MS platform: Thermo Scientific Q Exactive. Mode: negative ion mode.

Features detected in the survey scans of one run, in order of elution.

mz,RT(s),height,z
265.037,246,1.3e4,-
167.993,246,1.1e4,-
297.047,247,5.6e4,-
101.006,247,3.7e4,-
232.924,247,3.2e4,-
117.001,247,3.0e4,-
314.078,247,2.8e4,-
72.993,247,2.3e4,-
371.066,247,1.8e4,-
225.124,247,1.6e4,-
328.184,247,1.5e4,-
222.107,247,1.4e4,-
95.010,249,9.6e4,-
105.046,249,7.2e4,-
240.059,249,4.8e4,-
119.058,249,4.1e4,-
166.040,249,3.8e4,-
217.012,249,3.0e4,-
126.950,249,2.7e4,-
80.965,249,2.5e4,-
254.961,249,2.2e4,-
297.153,249,1.8e4,-
180.037,250,4.2e4,-
192.030,250,2.9e4,-
123.020,250,2.6e4,-
286.239,250,2.4e4,-
184.069,250,2.4e4,-
113.061,250,2.3e4,-
142.012,250,2.2e4,-
140.986,250,1.9e4,-
447.064,250,1.9e4,-
315.075,250,1.8e4,-
154.062,250,1.6e4,-
235.121,252,9.5e4,-
81.046,252,8.6e4,-
136.991,252,8.1e4,-
95.976,252,2.8e4,-
131.035,252,2.6e4,-
183.060,252,2.0e4,-
129.030,252,1.8e4,-
266.078,252,1.8e4,-
97.040,252,1.8e4,-
94.925,252,1.4e4,-
141.011,252,1.3e4,-
103.040,253,6.7e4,-
91.022,253,6.1e4,-
161.108,253,5.1e4,-
265.148,253,3.6e4,-
120.045,253,3.6e4,-
136.051,253,3.5e4,-
92.034,253,3.1e4,-
268.130,253,2.9e4,-
252.066,253,2.0e4,-
168.033,253,1.8e4,-
374.044,253,1.8e4,-
213.015,255,6.7e4,-
150.002,255,5.1e4,-
431.337,255,3.5e4,-
123.009,255,3.1e4,-
84.028,255,2.6e4,-
292.192,255,2.5e4,-
150.027,255,2.5e4,-
227.015,255,2.4e4,-
179.071,255,2.3e4,-
141.030,255,2.2e4,-
107.050,255,2.0e4,-
127.015,255,2.0e4,-
268.167,255,1.8e4,-
164.021,255,1.6e4,-
210.150,256,4.3e4,-
191.010,256,3.7e4,-
339.199,256,3.4e4,-
111.025,256,3.1e4,-
82.041,256,3.0e4,-
115.015,256,1.7e4,-
290.176,257,8.0e4,-
79.957,257,7.8e4,-
167.009,257,7.5e4,-
168.030,257,7.2e4,-
118.005,257,6.2e4,-
163.113,257,5.8e4,-
90.010,257,5.7e4,-
94.005,257,5.2e4,-
130.014,257,4.9e4,-
154.014,257,3.6e4,-
93.020,257,3.2e4,-
207.016,257,2.5e4,-
139.938,257,2.4e4,-
449.149,259,9.7e4,-
373.045,259,9.6e4,-
108.021,259,9.6e4,-
421.272,259,9.4e4,-
139.999,259,8.9e4,-
166.062,259,8.6e4,-
156.066,259,8.5e4,-
337.311,259,8.3e4,-
307.134,259,8.1e4,-
166.993,259,7.7e4,-
431.210,259,7.4e4,-
123.045,259,7.3e4,-
